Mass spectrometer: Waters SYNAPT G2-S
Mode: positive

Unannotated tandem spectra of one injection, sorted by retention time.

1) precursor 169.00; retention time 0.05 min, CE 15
52.9720	361
56.0475	404
61.9755	352
62.0822	461
63.8855	340
64.0395	404
68.0219	340
68.8887	617
69.9032	412
70.8866	361
72.0536	361
72.0726	340
73.0144	340
77.1116	340
78.0043	425
78.0139	340
79.1064	380
80.1113	383
84.9820	723
86.0804	383
86.9336	404
93.1167	999
96.1306	680
134.9901	383
135.9410	361
135.9941	425
139.9879	617
147.1670	383

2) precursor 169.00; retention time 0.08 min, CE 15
50.0743	516
55.9036	548
56.9704	612
67.9496	548
70.9796	564
71.8858	516
74.9672	516
79.0127	548
82.9308	516
89.0932	548
95.0668	548
102.0427	516
116.8383	516
117.1515	516
118.1216	516
118.9372	548
125.0457	644
126.9942	516
130.0294	644
134.1368	548
134.9744	548
135.0664	641
137.0910	741
141.8393	580
142.8589	548
143.8307	999
146.1076	644
152.0698	580

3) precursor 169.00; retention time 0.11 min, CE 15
51.9387	440
54.9307	400
60.0397	400
60.8922	425
61.9015	445
61.9204	567
63.9563	400
64.0369	450
64.9402	400
68.9184	400
74.0598	400
74.8812	400
78.8904	425
90.9261	413
92.0855	425
93.9990	999
99.8671	724
104.9320	407
111.1213	575
113.1100	699
130.8804	425
130.9149	425
133.1311	450
136.9351	425
148.9250	849
152.0895	724
157.1820	524
162.1696	549

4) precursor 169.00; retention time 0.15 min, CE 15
68.0588	636
69.9830	516
72.0114	516
73.0000	516
76.0449	516
78.9101	579
80.8702	967
86.8776	516
88.9365	516
89.1262	516
91.9201	935
94.9735	935
100.0421	612
104.8556	561
104.8669	580
108.9478	548
108.9889	574
119.1092	612
119.9638	548
125.1122	579
125.8663	935
127.9045	999
128.0357	612
128.9000	600
135.1112	580
136.0287	548
139.9086	580
149.8972	548

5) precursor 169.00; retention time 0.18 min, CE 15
56.9758	470
57.9000	470
57.9129	500
62.0361	470
65.0635	500
65.0688	470
68.0214	470
68.9928	470
68.9992	500
71.0578	940
74.0045	500
74.8858	500
77.9251	500
90.9058	911
95.0704	999
99.0712	500
109.0436	500
111.0013	529
112.0029	500
119.0001	500
126.8928	500
129.9844	617
130.8379	558
133.0203	500
135.1806	529
147.9769	518
151.9754	500
155.9345	519

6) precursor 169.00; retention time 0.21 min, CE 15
51.9513	484
53.0403	484
54.0723	484
58.0664	484
59.9327	484
67.9837	545
69.9651	539
70.9382	999
72.0652	848
77.0689	511
77.1058	515
78.0054	515
78.9711	515
97.0426	515
98.0978	539
99.9988	499
102.9244	515
105.9147	541
107.8465	575
117.9920	636
118.0234	878
126.0429	908
129.8503	969
134.0953	515
137.0410	515
148.1481	515
155.8658	575
166.0527	678

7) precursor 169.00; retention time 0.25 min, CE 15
50.9106	390
52.0112	414
60.0041	439
65.0060	487
66.9402	414
67.9525	403
69.9209	414
74.0729	414
81.9500	452
82.0523	731
95.9879	414
106.8570	428
114.9946	397
115.9800	804
117.9714	414
118.8372	458
126.0213	414
126.0686	731
126.1386	439
127.9423	414
138.0480	703
139.8268	408
141.9869	999
143.0929	560
150.8277	414
154.8819	439
158.9708	512
161.9401	414

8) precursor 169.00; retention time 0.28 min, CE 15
53.9552	791
56.9179	605
63.0378	575
63.8877	533
69.0465	848
70.8814	999
70.9940	757
78.0222	939
82.0699	989
86.9321	575
90.0958	999
92.8881	939
93.0913	575
103.0796	908
103.9271	575
109.0699	636
119.9812	643
119.9856	546
122.0728	540
122.1285	575
122.9466	575
128.8705	542
129.0754	878
148.1905	545
150.9046	878
151.1400	908
152.8302	636
157.8425	696

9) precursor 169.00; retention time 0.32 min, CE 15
64.9543	516
65.9249	580
70.0772	516
75.9959	548
76.9059	548
76.9838	548
79.0420	612
79.8924	580
79.9808	612
81.9674	548
91.9542	644
92.9378	533
95.8905	902
97.9026	548
100.9770	967
104.9851	548
105.0392	567
108.0327	546
109.9355	535
114.0947	548
114.8513	548
119.9044	548
127.9183	677
129.9197	677
133.8508	580
141.8292	550
142.8837	999
154.0066	548

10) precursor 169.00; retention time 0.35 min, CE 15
50.9464	400
52.9163	425
67.9261	999
68.8799	425
69.8852	400
71.0749	500
71.8886	461
73.8822	724
74.0771	425
75.9468	450
75.9543	500
79.9038	425
90.0204	450
96.0135	524
105.9394	594
108.1486	441
109.0258	425
109.8846	425
121.8921	475
125.0466	450
126.0454	500
139.9359	500
141.0368	425
146.0829	724
151.8229	724
159.0161	749
162.2045	425
165.7959	423

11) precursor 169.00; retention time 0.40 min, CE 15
52.0723	500
52.0758	500
52.9433	500
53.0487	500
64.0172	905
65.9431	500
75.0595	531
79.9049	531
79.9148	999
90.9199	519
95.9489	721
96.1220	593
99.1363	874
101.0813	523
103.9335	905
103.9446	562
110.8751	593
114.9596	529
115.9945	780
121.9172	501
124.8914	531
130.0386	531
133.0219	647
133.9372	562
134.1262	531
151.8596	531
155.0341	531
166.8804	531

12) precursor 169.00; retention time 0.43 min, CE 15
57.0069	657
58.0298	457
60.0432	457
61.0294	563
62.9094	485
64.0044	457
65.0373	542
68.8998	510
69.9406	999
71.8848	457
72.9903	514
73.9996	457
78.0909	474
78.8761	856
92.1115	512
103.0187	514
104.8700	485
105.9642	480
112.0306	481
129.9734	571
134.9419	481
137.1629	659
145.1353	485
156.8046	485
161.9624	485
164.0355	485
165.8999	510
167.0900	485

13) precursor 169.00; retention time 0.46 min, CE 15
53.9792	626
54.9216	548
61.9393	548
62.9103	580
63.0030	548
70.9724	548
71.0657	580
73.0184	838
75.9940	548
80.9360	935
84.9652	548
95.0190	580
103.0652	580
108.9245	548
112.9477	548
117.8749	580
118.8652	999
119.1458	677
124.0478	580
124.1656	548
130.8763	580
131.0255	580
132.1482	612
132.9715	999
136.0103	548
151.9902	644
157.9657	614
165.1520	580

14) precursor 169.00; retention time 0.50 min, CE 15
51.0666	470
54.0578	470
57.9070	470
61.0422	881
63.0746	500
63.9821	875
64.9484	529
67.9924	558
68.9234	470
74.0911	529
82.9042	999
85.0776	551
88.0434	588
91.9861	500
95.9553	646
98.0913	495
105.9211	676
110.1423	500
114.1036	488
115.0190	529
115.9647	500
123.1395	500
130.8517	617
130.9529	558
132.9261	586
134.8581	558
141.9487	579
148.8362	500

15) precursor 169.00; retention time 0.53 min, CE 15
54.0177	454
56.0193	444
57.9449	444
58.9264	444
59.0095	500
66.9402	500
69.0594	527
69.9014	490
71.0851	472
72.1037	472
72.9496	860
81.9395	805
95.8770	472
112.9649	472
114.9877	467
119.8757	480
121.0132	999
127.8632	472
127.9251	888
129.9594	500
135.1409	500
136.1811	489
137.0649	472
141.1298	464
142.0201	472
145.9784	527
146.0419	472
157.1020	555

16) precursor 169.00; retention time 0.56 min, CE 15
52.0436	593
53.0468	593
55.9166	500
65.0066	500
65.8845	500
67.0386	500
72.0127	531
74.9256	554
74.9828	500
76.0154	500
76.0473	536
76.8727	531
78.0737	562
78.9704	500
81.1074	559
83.8824	500
83.9024	500
85.0877	899
90.0654	500
96.9539	615
102.0659	519
102.8569	999
104.9256	531
108.0918	525
109.9767	562
126.8465	558
130.9004	531
149.1967	937

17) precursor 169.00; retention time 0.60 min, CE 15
54.0766	545
60.9939	575
62.0439	605
70.0017	539
80.9564	999
81.9429	878
84.0867	541
84.8995	515
86.0662	536
89.8974	515
97.0487	575
101.0324	575
103.0663	570
103.0885	575
103.1037	649
104.0226	848
105.0751	545
107.0079	515
109.9542	878
113.9837	878
121.0049	515
134.0523	602
136.0938	575
137.8823	969
148.9595	545
149.0609	515
151.9600	939
160.1546	878

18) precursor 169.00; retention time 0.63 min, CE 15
52.9166	574
53.0745	551
55.0600	551
58.9709	570
60.0716	586
60.9560	551
61.0372	610
67.0797	579
68.8925	551
70.0800	723
71.0004	551
76.0920	551
88.9591	586
90.9928	758
93.9504	620
96.1280	586
100.1051	586
103.1423	655
115.8447	586
116.9653	999
134.9063	620
137.0582	620
147.8307	586
149.1810	819
156.9124	586
158.8848	586
159.9561	689
165.2026	620

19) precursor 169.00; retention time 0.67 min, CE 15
55.9333	809
62.9930	761
63.9297	974
64.0660	761
65.0816	761
79.0213	809
79.0940	999
90.8969	851
91.0116	793
94.8568	809
103.0553	761
104.0819	809
109.8484	904
111.9266	999
112.0768	761
114.0944	904
116.1224	761
118.0148	761
121.9657	856
125.9400	761
127.8547	761
127.9838	856
129.0045	809
129.9895	904
131.9352	809
140.8375	809
145.0642	809
149.1870	761

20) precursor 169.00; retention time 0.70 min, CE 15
58.9439	645
60.9389	648
60.9423	648
67.0386	618
67.0422	999
68.8907	648
85.9831	674
88.9097	648
90.9469	757
93.8798	728
96.9431	679
103.9441	648
104.0203	648
106.9177	769
107.0693	643
108.0578	648
108.9771	607
111.1119	607
111.9419	607
116.1177	648
124.1412	648
125.0673	769
142.8877	648
143.8480	648
147.8765	648
162.8124	648
164.0466	648
165.9873	648

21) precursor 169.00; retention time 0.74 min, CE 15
59.9896	892
63.0923	548
64.9155	709
66.0243	548
66.0924	580
68.0851	999
71.9426	677
71.9697	612
76.9239	580
81.0786	580
86.9510	548
91.0211	677
94.0344	580
106.8526	612
108.1481	548
108.9887	612
114.1185	548
116.0660	548
119.0759	612
127.1294	902
127.8529	571
128.0605	644
128.9867	605
142.1054	654
143.8665	574
147.0742	705
151.1356	612
156.0572	612

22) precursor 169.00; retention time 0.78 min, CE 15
54.9469	633
54.9845	566
58.9087	633
58.9138	584
60.9474	585
63.9520	566
66.0723	583
68.8977	566
71.0608	599
79.9772	633
85.8915	566
88.0434	566
89.9003	566
98.1194	589
98.9539	566
101.0814	658
112.8514	633
113.9894	633
114.1334	899
114.9174	599
115.1055	566
116.1320	591
131.8809	999
139.1789	596
140.8205	633
140.9636	599
156.9786	633
158.0375	928

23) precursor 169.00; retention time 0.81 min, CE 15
50.9836	551
61.0464	586
63.9642	551
68.0714	618
68.8872	551
68.9484	586
72.9057	999
76.1050	620
77.0694	551
83.0625	620
87.8740	551
88.0847	551
88.9135	655
88.9797	655
90.9428	578
91.8664	569
98.1342	655
101.8937	620
101.9070	551
106.9220	586
116.9931	620
118.0831	655
121.9739	578
124.1591	620
139.0706	586
149.1196	792
150.1703	620
155.8254	655

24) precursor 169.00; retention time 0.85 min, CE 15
50.9621	460
51.0726	489
51.9082	518
58.9927	509
59.9420	460
61.9005	489
62.9453	460
65.9178	460
68.0152	460
69.8913	546
70.9658	489
71.0405	489
71.9210	460
72.0570	546
91.9507	999
93.9643	719
122.9750	977
128.0215	546
129.0531	862
131.0155	518
131.9180	546
132.8434	513
136.0486	949
137.9724	489
142.1571	511
149.8271	489
158.8528	518
159.1057	920

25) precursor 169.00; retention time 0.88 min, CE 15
51.9060	690
51.9721	380
51.9891	392
53.9759	414
66.9488	404
69.9103	380
71.0232	714
77.9329	380
96.9374	428
106.8841	380
114.8489	380
123.8515	380
126.1583	523
127.0448	380
129.0536	380
130.9764	428
131.9245	380
132.1114	452
132.1299	999
135.0156	380
137.0446	666
139.9302	380
141.8649	380
149.8117	380
152.8361	547
153.8943	452
159.1722	380
166.0668	404

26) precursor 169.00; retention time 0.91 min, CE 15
51.9387	500
57.0678	531
61.9669	531
65.0424	500
65.8912	500
66.0359	999
68.0714	624
70.0058	500
70.9337	500
72.0276	562
72.0759	624
73.8925	500
74.0734	500
78.0216	519
78.9786	500
79.9479	500
81.0858	500
85.8712	500
85.9786	937
88.9401	500
90.9001	500
91.0158	656
91.9030	500
115.9454	613
128.8625	716
133.0676	645
136.1475	531
165.1662	559

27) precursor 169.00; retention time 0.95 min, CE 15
51.0151	459
51.9891	486
52.0647	432
55.0239	810
64.0289	432
66.9832	432
69.0070	445
69.0984	459
72.0183	432
80.8741	486
83.9425	486
96.8980	513
96.9768	459
97.9493	540
109.0103	459
112.0588	783
114.9924	456
116.0665	572
116.8785	783
120.0582	459
122.1620	513
128.8399	934
130.8280	486
137.9518	459
143.1008	540
145.0558	513
158.9675	999
165.0420	810

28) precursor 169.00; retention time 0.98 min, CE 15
51.9929	515
60.0556	712
60.0922	599
69.9531	515
71.0884	515
71.1032	999
73.9470	535
85.0752	515
88.1050	575
90.1063	511
91.0031	575
106.0565	507
106.8479	515
114.0471	939
117.8487	625
119.9036	515
119.9643	938
123.1021	726
126.8638	544
127.8717	605
128.0886	545
132.1069	575
132.9992	515
135.0231	575
153.0713	848
157.1952	505
160.1302	630
162.8783	666

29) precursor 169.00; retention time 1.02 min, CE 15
55.0561	566
56.9989	586
60.0657	599
61.0885	633
67.0915	999
73.0836	566
75.9612	999
76.8801	533
77.0906	533
78.0518	566
80.9092	533
91.8705	598
92.8761	533
95.1232	566
98.0610	533
101.9318	533
105.9727	566
108.9063	566
112.9050	566
123.1352	585
125.0321	566
126.8909	562
133.8303	666
139.1026	866
144.1015	566
156.1805	673
163.8039	624
165.8037	566

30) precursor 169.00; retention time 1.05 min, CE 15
50.8950	562
51.9006	548
55.9131	548
66.0449	644
69.0596	634
73.8943	644
78.0833	935
78.9121	631
90.1024	935
92.0142	612
99.9201	573
103.1000	935
110.1518	580
114.9120	741
117.1445	706
124.9145	967
125.1285	644
129.0140	741
130.8704	580
131.8749	580
131.9548	612
135.0894	612
135.1071	635
141.9878	677
152.1811	935
158.1967	774
164.1849	999
166.8557	580

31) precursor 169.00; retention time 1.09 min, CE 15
60.8962	439
62.0936	738
62.9584	452
68.9669	714
69.9841	404
75.1023	428
80.0398	404
80.9087	470
81.0410	452
82.0288	404
88.9003	690
92.1262	666
99.9332	476
102.0456	452
110.9298	428
128.1544	428
129.8828	511
130.0703	690
134.8682	428
136.1080	428
138.1366	428
141.0233	470
144.0657	419
145.1695	757
149.1969	428
154.0114	714
163.0856	415
163.9953	999

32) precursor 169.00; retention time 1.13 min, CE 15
50.0796	636
53.0827	487
59.9479	435
61.9864	435
69.0047	589
70.0533	794
71.1032	487
76.0554	512
77.0420	456
92.9306	768
93.9751	457
99.8771	461
102.1211	450
117.9939	461
120.1057	512
121.9327	511
123.1114	593
126.9734	999
128.9945	457
129.0264	717
136.0031	512
137.9029	458
141.9174	538
142.9003	487
146.9842	509
157.0007	512
165.1210	459
166.0671	461

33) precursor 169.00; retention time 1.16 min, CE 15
68.0441	542
68.9092	485
70.0328	506
70.0673	856
72.0146	628
73.8881	599
74.9898	513
82.0619	514
82.9880	507
83.1148	514
85.9989	599
91.8788	509
96.0050	542
96.9163	882
101.9044	542
102.0850	514
102.9466	504
116.1329	856
116.8418	514
124.9436	505
125.1595	514
129.0572	999
138.8361	503
140.0572	799
140.8494	513
150.9264	503
155.1222	542
161.9990	596

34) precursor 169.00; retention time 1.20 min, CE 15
55.9624	556
60.0634	549
63.8912	557
64.0415	552
65.9815	593
66.0861	718
66.9620	531
68.0813	874
70.9631	592
71.0619	624
72.0815	593
80.0402	562
84.0570	531
84.1131	531
87.0931	531
90.0591	554
92.0688	531
104.1275	780
109.0341	601
112.8459	531
113.9656	593
119.0077	531
130.1363	593
130.9003	562
133.0776	609
142.8180	656
148.8848	562
161.1143	999

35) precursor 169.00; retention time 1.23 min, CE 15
51.0252	562
64.9567	531
65.0053	557
65.9577	905
67.9504	593
70.8809	562
70.9864	624
75.8917	905
81.8981	531
81.9226	905
93.9882	595
102.0653	999
103.1396	553
104.0069	937
106.0167	562
111.9496	562
115.9364	562
122.9644	905
122.9912	562
130.0901	812
131.9260	562
135.1323	562
138.0492	593
147.0957	593
148.1797	532
154.9780	562
155.8666	905
164.8193	874

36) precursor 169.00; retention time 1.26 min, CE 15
51.0803	500
55.0766	500
57.0383	749
57.0572	500
61.0191	527
62.9496	909
63.0526	529
64.0771	529
75.0481	593
77.9055	881
97.9737	529
98.9550	911
105.9514	529
107.9210	558
107.9827	558
109.8759	586
112.9261	529
113.1396	619
116.0847	558
118.8982	529
122.9276	558
132.1308	507
132.8500	676
135.9669	999
137.0221	558
142.9503	529
155.1894	852
160.1256	852

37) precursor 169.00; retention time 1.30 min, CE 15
60.9675	548
62.8878	580
64.0286	548
66.0633	698
69.9210	612
70.0182	912
73.0364	569
74.0128	548
77.1023	548
83.9850	612
88.0613	548
88.9265	548
90.0155	695
102.0553	699
104.0490	633
106.0407	567
106.9608	578
109.0070	578
119.9853	548
126.0596	902
127.0089	573
127.1096	999
134.1302	612
140.0507	935
140.8988	612
142.9635	999
144.1523	580
151.1510	612

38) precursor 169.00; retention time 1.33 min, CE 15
53.0156	228
60.8866	257
65.9386	243
68.0077	271
69.9798	228
71.9386	243
73.0163	271
74.0315	257
76.9884	250
79.9387	328
80.9162	243
81.8990	243
85.9716	300
87.0850	257
91.8663	236
92.0926	257
92.1215	243
95.1205	271
96.0671	342
97.8735	257
102.9869	300
108.0483	414
123.0547	999
127.9348	243
135.0028	256
148.8273	314
149.1923	457
165.8099	371

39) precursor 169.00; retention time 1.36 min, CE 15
57.9299	519
58.9155	500
59.0021	500
60.9993	558
64.0266	940
64.8911	852
65.9621	525
67.0797	500
68.9397	529
70.9594	528
89.9927	500
92.0329	881
93.9065	529
94.0667	500
97.9965	588
98.1224	500
99.1174	558
99.8698	500
123.0563	999
125.1302	646
127.1026	731
128.1495	999
131.1731	523
136.9162	558
141.9019	646
150.1664	876
154.1709	588
161.1069	558

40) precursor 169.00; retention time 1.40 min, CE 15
64.9967	545
65.0018	318
67.0099	321
67.9957	563
68.9400	527
68.9466	309
70.0859	378
75.9652	327
88.0737	345
89.9256	309
92.0236	345
92.0654	338
94.9165	363
95.0608	323
95.8808	322
102.1405	309
105.8962	309
110.0386	326
110.0867	363
119.0258	309
123.0561	999
128.0525	309
131.8542	527
136.8689	327
138.1353	563
149.8309	309
153.8029	379
155.1197	363

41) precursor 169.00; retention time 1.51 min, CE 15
59.0655	55
59.9759	55
70.0410	150
71.9263	55
78.1119	52
80.0891	52
90.0224	89
92.8852	85
98.0328	67
99.0191	55
100.8990	52
100.9824	58
105.1328	89
109.0897	52
118.0925	52
119.0375	62
121.0414	55
124.0153	170
124.1338	52
126.0304	450
129.1087	55
129.8255	89
131.0163	95
141.0414	999
146.9868	70
147.9875	119
152.0099	536
153.9025	52

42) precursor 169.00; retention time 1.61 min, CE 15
59.0313	481
64.9190	405
66.8906	405
67.9493	405
67.9570	405
71.9218	442
77.1073	453
78.9101	455
82.9396	455
85.0509	405
91.8684	405
91.9690	734
92.8940	405
93.0853	405
96.0982	506
98.0955	405
113.0284	430
116.1366	430
117.1061	430
122.9290	506
137.1178	455
141.0410	519
141.0465	999
142.0509	430
151.8402	633
152.0083	759
156.0774	455
159.0114	531

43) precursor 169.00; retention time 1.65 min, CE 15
54.9220	500
59.0760	500
62.0391	500
62.9993	999
65.0265	518
70.0383	881
70.0676	500
76.0689	558
80.9567	500
87.0748	852
88.8636	529
91.9648	524
104.8811	529
104.8870	516
107.9057	500
114.0354	500
123.0454	735
124.8770	558
126.9105	552
129.0963	617
130.1409	558
134.8657	529
136.0689	676
140.0642	558
152.0091	646
156.9815	764
160.0040	727
165.9646	529

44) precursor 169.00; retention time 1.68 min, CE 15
54.0360	459
62.0566	783
67.9879	637
67.9919	476
69.0014	472
71.9429	783
73.0345	459
73.0774	490
78.0795	481
87.0128	642
95.9601	472
95.9943	459
97.9683	513
99.0537	837
102.9749	459
103.8533	459
104.9788	513
108.0117	459
109.0550	459
123.0950	891
124.0219	486
125.1538	459
126.8741	459
132.0024	459
135.0659	891
138.0525	999
138.9346	810
162.0526	648

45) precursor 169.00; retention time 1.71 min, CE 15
57.0781	472
58.9300	555
68.9477	472
69.0726	472
70.0560	999
70.9816	472
77.9646	805
80.9972	497
81.9175	833
84.0165	500
90.0647	805
97.0227	491
97.1182	583
98.9959	472
109.0391	555
118.9486	472
119.1570	656
122.0235	472
124.8772	527
126.0306	632
127.9838	486
131.9352	472
136.9698	472
137.0733	555
145.1122	472
154.9640	805
165.8254	500
167.1342	500

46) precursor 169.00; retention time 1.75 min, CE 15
51.0647	566
67.8909	566
70.8969	581
73.0924	587
73.8962	566
73.9653	566
74.0823	957
77.9208	566
82.0236	633
86.1209	566
88.0044	633
88.0626	599
91.8948	965
94.0348	566
96.1227	965
98.0748	965
102.9813	999
105.9178	566
106.0061	599
116.8782	733
120.0041	599
120.1295	599
123.1105	820
131.8874	594
151.0475	666
159.9582	633
160.1286	733
165.9385	699

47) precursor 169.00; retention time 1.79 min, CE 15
50.0410	699
59.9415	774
60.8858	699
66.0086	749
70.0328	707
72.0523	774
72.9970	724
76.0280	999
85.0831	774
88.0885	450
88.1246	749
90.0424	438
93.0937	475
94.9621	450
95.1057	500
117.8877	475
120.0697	524
123.0151	524
125.0058	724
126.0549	724
128.0489	450
129.9669	500
131.1632	475
135.9701	475
147.8595	475
151.8731	483
152.0319	724
164.0215	500

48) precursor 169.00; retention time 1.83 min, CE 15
56.0593	425
57.0183	425
58.9171	444
62.9292	749
63.0812	721
63.9139	445
64.0846	425
67.0042	749
69.0286	500
71.0895	874
74.1010	508
75.9795	425
87.0581	425
96.1203	475
98.9600	450
99.1025	425
107.1093	450
116.9891	749
120.0528	999
124.8752	439
128.9646	774
136.9518	649
137.9808	450
142.8976	575
146.9736	450
154.9535	449
160.9160	450
165.9282	500

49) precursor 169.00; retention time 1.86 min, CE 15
52.9707	366
53.0296	412
59.9178	388
59.9859	388
62.0577	434
62.9485	388
63.0658	404
64.9337	411
68.9116	366
77.0937	999
90.8597	685
91.9385	798
92.0568	434
104.0942	662
109.1116	388
114.9099	388
116.0518	434
117.8363	457
118.0374	388
118.1228	457
130.9129	502
132.0371	434
133.1453	411
134.0813	731
143.0863	406
161.1184	411
162.9650	731
166.0952	411

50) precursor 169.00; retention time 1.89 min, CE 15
68.9797	512
69.9410	472
69.9464	555
72.9359	999
72.9535	472
74.0089	488
76.0534	472
76.8875	500
80.9204	497
87.0748	472
91.9519	777
92.1023	805
92.1260	527
93.0511	472
101.9183	527
101.9462	472
102.0658	494
111.8618	499
112.8417	472
116.8625	472
122.0386	827
122.0437	790
130.0316	500
130.1019	805
130.1189	472
130.9804	777
146.9338	500
162.1126	805

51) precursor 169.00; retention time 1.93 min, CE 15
55.0473	444
59.9770	487
64.0065	498
66.0627	677
69.0450	468
70.0694	471
72.0433	444
72.0726	444
73.0528	472
74.1030	444
74.1074	555
79.1025	833
89.9161	472
91.0553	637
92.9627	833
94.9139	463
97.0083	500
101.9630	727
111.9150	472
120.9078	472
128.0768	472
130.1201	500
134.1328	777
138.1124	472
140.9167	999
150.8767	500
152.0374	553
161.1080	671
